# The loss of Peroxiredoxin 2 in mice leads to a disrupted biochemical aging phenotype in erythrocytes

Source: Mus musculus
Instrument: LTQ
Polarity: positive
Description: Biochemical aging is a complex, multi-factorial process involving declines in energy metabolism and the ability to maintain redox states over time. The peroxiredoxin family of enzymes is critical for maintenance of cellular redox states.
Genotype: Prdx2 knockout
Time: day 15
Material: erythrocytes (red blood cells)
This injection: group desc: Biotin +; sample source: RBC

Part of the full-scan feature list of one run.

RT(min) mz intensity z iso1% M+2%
5.56 380.1 1.2e5 1 22 -
5.57 442.1 1.1e6 1 30 7
5.57 447.3 1.3e5 1 32 -
5.59 734.5 2.0e6 1 42 12
5.61 650.4 1.2e5 1 40 -
5.61 731.4 1.2e5 1 48 -
5.61 792.4 1.2e5 1 42 -
5.64 456.1 1.1e7 1 25 5
5.64 461.4 1.6e6 1 32 5
5.64 439.2 6.0e5 1 32 10
5.64 497.9 3.6e5 1 30 -
5.66 752.5 1.7e5 1 41 -
5.66 394.4 9.9e4 - - -
5.66 160.9 1.3e5 - - -
5.67 330.1 1.5e5 1 22 11
5.68 796.5 1.1e5 1 59 -
5.68 805.5 1.1e5 1 34 -
5.68 411.2 9.0e4 - - -
5.70 782.5 4.5e5 1 50 21
5.70 781.5 1.6e5 - - -
5.70 818.5 1.1e5 1 42 -
5.70 760.5 1.7e6 1 42 12
5.71 470.1 1.4e6 1 29 5
5.71 475.4 1.7e5 1 38 -
5.73 794.3 1.6e5 1 62 -
5.74 524.4 4.1e5 1 31 8
5.74 548.1 2.9e5 1 26 7
5.74 718.3 2.1e5 1 43 -
5.74 547.4 1.1e5 - - -
5.77 839.7 1.0e5 1 48 -
5.78 440.0 3.1e5 1 31 8
5.79 370.1 1.6e5 1 24 -
5.80 484.1 1.8e6 1 30 5
5.80 489.4 2.2e5 1 33 12
5.81 810.5 1.3e6 - - -
5.81 411.4 9.9e4 - - -
5.82 868.8 1.0e5 1 50 -
5.83 811.5 6.1e5 1 35 -
5.84 370.1 2.3e5 1 24 -
5.86 832.5 7.7e5 1 52 18
5.86 768.3 4.4e5 1 43 15
5.87 744.3 1.6e5 - - -
5.87 419.1 1.1e5 - - -
5.87 808.5 1.0e5 - - -
5.89 417.4 1.4e5 - - -
5.89 180.9 1.3e5 - - -
5.89 838.5 9.0e4 - - -
5.89 745.3 8.9e4 - - -
5.90 797.3 3.3e6 - - -
5.90 798.8 9.2e5 1 28 -
5.90 407.5 5.8e5 - - -
5.90 498.1 2.9e5 1 43 -
5.90 449.3 2.2e5 - - -
5.90 802.1 1.6e5 - - -
5.91 391.0 3.8e6 1 23 5
5.91 802.9 1.4e6 1 44 14
5.91 449.9 1.1e6 1 23 7
5.91 413.3 5.7e5 1 26 8
5.91 795.5 2.3e5 - - -
5.91 406.4 2.2e5 - - -
5.91 491.5 8.9e4 - - -
5.91 825.3 9.6e4 - - -
5.91 782.6 8.8e4 1 58 -
5.92 388.0 2.0e5 1 25 -
5.94 781.5 9.3e4 - - -
5.95 412.0 1.9e5 - - -
5.95 394.5 1.8e5 - - -
5.97 785.5 1.5e5 - - -
5.97 130.2 1.1e5 - - -
5.97 384.2 9.3e4 1 38 -
5.98 338.4 1.4e5 1 24 -
5.98 454.0 1.2e6 1 29 -
5.98 417.3 1.1e6 1 26 -
5.98 426.1 1.1e5 - - -
5.99 759.5 2.9e5 - - -
6.00 826.5 3.0e5 1 57 -
6.00 815.4 2.0e5 1 64 -
6.00 805.2 5.0e7 - - -
6.00 395.1 3.6e7 1 25 4
6.00 810.3 2.0e6 - - -
6.00 802.4 8.5e5 - - -
6.00 620.5 1.5e5 1 60 -
6.00 495.7 1.3e5 - - -
6.00 623.6 9.1e4 - - -
6.01 811.0 9.5e6 1 42 11
6.01 801.9 4.5e5 - - -
6.01 826.0 2.1e5 - - -
6.01 799.6 1.1e5 - - -
6.02 411.5 3.9e6 - - -
6.02 786.5 3.0e6 1 55 26
6.02 806.6 1.0e7 1 21 7
6.02 410.5 1.1e6 - - -
6.02 809.6 6.1e5 - - -
6.03 409.4 4.9e5 - - -
6.03 453.3 3.2e5 - - -
6.03 412.9 3.1e5 - - -
6.03 828.5 1.2e5 - - -
6.04 161.0 1.4e5 1 11 -
6.04 829.6 1.1e5 - - -
6.07 804.6 4.6e5 - - -
6.10 818.8 1.9e5 - - -
6.10 204.0 1.2e5 - - -
6.10 172.9 8.6e5 - - -
6.10 409.0 6.8e5 - - -
6.10 177.0 2.9e5 - - -
6.10 819.7 1.9e5 1 62 19
6.10 824.9 8.8e4 - - -
6.11 204.7 4.2e5 1 21 -
6.11 408.3 1.2e5 - - -
6.11 174.3 1.0e5 - - -
6.12 785.5 1.7e5 - - -
6.13 789.5 2.3e5 1 34 12
6.14 411.4 5.4e5 - - -
6.14 174.9 4.7e5 1 22 -
6.14 206.7 2.4e5 - - -
6.14 200.8 1.3e5 - - -
6.15 411.7 3.1e5 - - -
6.15 483.8 2.7e5 - - -
6.16 801.6 9.6e4 1 62 -
6.17 810.9 1.1e6 - - -
6.17 826.0 2.9e5 1 82 -
6.17 806.7 2.2e5 1 39 -
6.17 824.4 1.9e5 - - -
6.17 803.8 1.5e5 - - -
6.17 484.2 1.3e5 1 50 -
6.17 801.1 8.8e4 - - -
6.19 413.1 1.1e5 - - -
6.19 180.7 1.3e6 - - -
6.19 194.8 4.3e5 - - -
6.19 194.1 1.2e5 - - -
6.19 407.5 9.9e4 - - -
6.20 148.9 6.6e5 - - -
6.20 394.5 2.9e5 - - -
6.20 338.3 1.1e5 1 30 -
6.21 401.4 1.1e5 1 44 -
6.21 826.7 8.9e4 - - -
6.22 425.4 1.7e5 - - -
6.22 412.1 1.7e5 - - -
6.22 204.1 1.2e5 - - -
6.22 666.3 1.1e5 1 45 -
6.23 180.1 3.2e5 - - -
6.23 355.2 2.0e5 - - -
6.23 208.7 1.7e5 - - -
6.23 174.2 1.1e5 - - -
6.23 612.1 3.1e5 1 28 12
6.23 833.6 1.3e5 - - -
6.23 101.2 9.6e4 - - -
6.23 307.0 9.0e4 1 35 -
6.24 423.0 6.7e5 1 27 -
6.24 853.0 4.1e5 - - -
6.24 434.7 2.8e5 - - -
6.24 856.3 1.2e5 - - -
6.24 166.1 1.2e5 - - -
6.24 186.9 1.0e5 - - -
6.25 354.2 8.7e5 - - -
6.25 852.7 2.8e5 - - -
6.25 857.5 2.0e5 1 36 -
6.25 441.3 1.2e5 1 35 -
6.25 422.4 1.2e5 - - -
6.25 477.9 9.1e4 - - -
6.25 419.0 1.6e6 1 27 7
6.25 435.2 6.2e5 - - -
6.25 853.4 5.0e5 1 35 16
6.25 828.8 2.5e5 - - -
6.25 858.8 1.4e5 1 38 -
6.26 435.6 4.1e5 - - -
6.26 853.7 4.0e5 1 39 -
6.26 829.6 2.4e5 1 64 -
6.26 826.5 2.3e5 - - -
6.26 827.5 1.9e5 - - -
6.26 433.4 1.3e5 - - -
6.26 807.0 1.2e5 1 58 -
6.26 811.3 9.8e5 1 30 11
6.26 417.3 3.7e5 - - -
6.26 359.3 3.2e5 1 22 12
6.26 806.4 3.1e5 - - -
6.26 764.3 2.9e5 1 55 16
6.26 805.4 2.5e5 - - -
6.26 810.1 2.0e5 - - -
6.26 391.0 1.6e5 - - -
6.26 834.8 1.6e5 1 48 22
6.26 824.7 1.5e5 - - -
6.26 434.2 1.4e5 - - -
6.26 613.1 1.1e5 - - -
6.26 431.4 9.7e4 - - -
6.28 164.9 5.2e5 - - -
6.28 196.8 2.7e5 - - -
6.28 418.5 2.2e5 - - -
6.28 204.1 1.0e5 - - -
6.28 200.0 8.8e4 - - -
6.28 102.2 4.8e5 - - -
6.28 198.8 3.3e5 - - -
6.28 208.1 1.3e5 - - -
6.31 394.4 1.8e5 - - -
6.32 172.1 1.0e5 - - -
6.32 246.0 9.8e4 1 27 -
6.35 198.0 1.7e5 - - -
6.37 135.1 1.8e5 - - -
6.37 336.8 1.8e5 1 23 -
6.37 152.1 1.2e5 - - -
6.39 195.8 1.2e6 - - -
6.39 195.2 2.4e5 - - -
6.39 167.0 1.5e5 - - -
6.39 193.9 1.0e5 - - -
6.40 168.1 1.1e5 - - -
6.42 394.4 2.6e5 - - -
6.42 151.1 2.2e5 - - -
6.42 411.4 2.2e5 - - -
6.42 324.3 2.0e5 1 18 -
6.42 186.1 9.2e4 - - -
6.42 164.0 2.3e5 - - -
6.42 169.1 1.2e5 - - -
6.50 209.8 1.9e5 - - -
6.63 182.0 1.2e5 - - -
6.66 394.5 1.2e5 - - -
6.69 123.1 1.1e5 - - -
6.81 148.1 1.6e5 - - -
6.81 127.1 1.1e5 - - -
6.84 394.4 9.7e4 - - -
6.91 148.1 1.4e5 - - -
